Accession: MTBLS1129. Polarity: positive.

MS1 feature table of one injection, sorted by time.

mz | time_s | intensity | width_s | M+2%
613.520 | 253 | 4.6e4 | 2 | -
613.377 | 253 | 4.5e4 | 2 | -
607.227 | 253 | 4.5e4 | 2 | -
613.658 | 253 | 4.2e4 | 2 | -
611.958 | 253 | 3.8e4 | 2 | -
613.233 | 253 | 3.3e4 | 2 | -
607.804 | 253 | 3.3e4 | 2 | -
703.616 | 253 | 3.2e4 | 2 | -
605.667 | 253 | 3.2e4 | 2 | -
616.665 | 253 | 3.0e4 | 2 | -
704.268 | 253 | 3.0e4 | 2 | -
613.108 | 253 | 2.8e4 | 2 | -
609.653 | 253 | 2.7e4 | 2 | -
705.597 | 253 | 2.6e4 | 2 | -
601.792 | 253 | 2.5e4 | 2 | -
612.261 | 253 | 2.5e4 | 2 | -
607.939 | 253 | 2.5e4 | 2 | -
711.122 | 253 | 2.4e4 | 3 | -
614.087 | 253 | 2.3e4 | 2 | -
603.804 | 253 | 2.3e4 | 2 | -
611.808 | 253 | 2.2e4 | 2 | -
711.280 | 253 | 2.1e4 | 2 | -
841.122 | 253 | 2.0e4 | 1 | -
840.920 | 253 | 1.9e4 | 2 | -
608.083 | 253 | 1.8e4 | 1 | -
723.417 | 253 | 1.7e4 | 2 | -
623.360 | 253 | 1.6e4 | 2 | -
614.504 | 253 | 1.5e4 | 2 | -
708.911 | 253 | 1.4e4 | 2 | -
842.904 | 253 | 1.4e4 | 2 | -
618.963 | 253 | 4.6e4 | 2 | -
619.813 | 253 | 4.2e4 | 2 | -
612.110 | 253 | 3.8e4 | 2 | -
619.665 | 253 | 3.7e4 | 2 | -
711.779 | 253 | 3.6e4 | 2 | -
612.523 | 253 | 3.3e4 | 2 | -
711.944 | 253 | 3.3e4 | 2 | -
607.652 | 253 | 3.1e4 | 2 | -
619.962 | 253 | 3.1e4 | 2 | -
719.279 | 253 | 3.0e4 | 2 | -
619.525 | 253 | 2.9e4 | 2 | -
619.239 | 253 | 2.8e4 | 2 | -
625.531 | 253 | 2.4e4 | 3 | -
719.938 | 253 | 2.2e4 | 1 | -
719.109 | 253 | 2.2e4 | 2 | -
618.261 | 253 | 2.2e4 | 2 | -
615.811 | 253 | 2.1e4 | 2 | -
615.962 | 253 | 2.0e4 | 1 | -
859.527 | 253 | 1.9e4 | 1 | -
720.109 | 253 | 1.9e4 | 2 | -
718.452 | 253 | 1.9e4 | 2 | -
726.616 | 253 | 1.8e4 | 2 | -
618.535 | 253 | 1.8e4 | 2 | -
617.356 | 253 | 1.6e4 | 2 | -
859.726 | 253 | 1.6e4 | 1 | -
622.815 | 253 | 1.6e4 | 2 | -
622.663 | 253 | 1.5e4 | 2 | -
628.662 | 253 | 1.4e4 | 2 | -
619.098 | 254 | 4.0e4 | 2 | -
625.386 | 254 | 2.8e4 | 2 | -
631.675 | 254 | 2.8e4 | 2 | -
625.815 | 254 | 2.8e4 | 2 | -
625.248 | 254 | 2.6e4 | 2 | -
718.282 | 254 | 2.5e4 | 2 | -
624.681 | 254 | 2.2e4 | 1 | -
726.448 | 254 | 2.1e4 | 2 | -
625.116 | 254 | 2.0e4 | 1 | -
624.821 | 254 | 2.0e4 | 2 | -
727.275 | 254 | 1.9e4 | 2 | -
727.444 | 254 | 1.9e4 | 2 | -
624.536 | 254 | 1.8e4 | 2 | -
626.237 | 254 | 1.7e4 | 2 | -
624.973 | 254 | 1.7e4 | 2 | -
631.971 | 254 | 1.7e4 | 2 | -
625.671 | 254 | 1.5e4 | 2 | -
431.133 | 254 | 1.4e4 | 1 | -
733.131 | 254 | 1.4e4 | 2 | -
623.508 | 254 | 1.3e4 | 1 | -
626.952 | 254 | 1.1e4 | 1 | -
633.366 | 254 | 9.8e3 | 1 | -
631.540 | 254 | 2.4e4 | 2 | -
637.828 | 254 | 2.2e4 | 2 | -
626.094 | 254 | 2.1e4 | 3 | -
631.395 | 254 | 2.0e4 | 2 | -
630.972 | 254 | 1.8e4 | 2 | -
638.676 | 254 | 1.8e4 | 2 | -
630.831 | 254 | 1.8e4 | 2 | -
626.805 | 254 | 1.7e4 | 2 | -
632.529 | 254 | 1.7e4 | 2 | -
733.782 | 254 | 1.6e4 | 2 | -
638.824 | 254 | 1.6e4 | 2 | -
741.292 | 254 | 1.6e4 | 2 | -
632.814 | 254 | 1.5e4 | 1 | -
639.389 | 254 | 1.3e4 | 2 | -
734.613 | 254 | 1.2e4 | 2 | -
560.475 | 254 | 1.1e4 | 2 | -
741.458 | 254 | 1.1e4 | 1 | -
561.227 | 254 | 1.1e4 | 2 | -
877.137 | 254 | 9.5e3 | 2 | -
644.127 | 254 | 1.6e4 | 2 | -
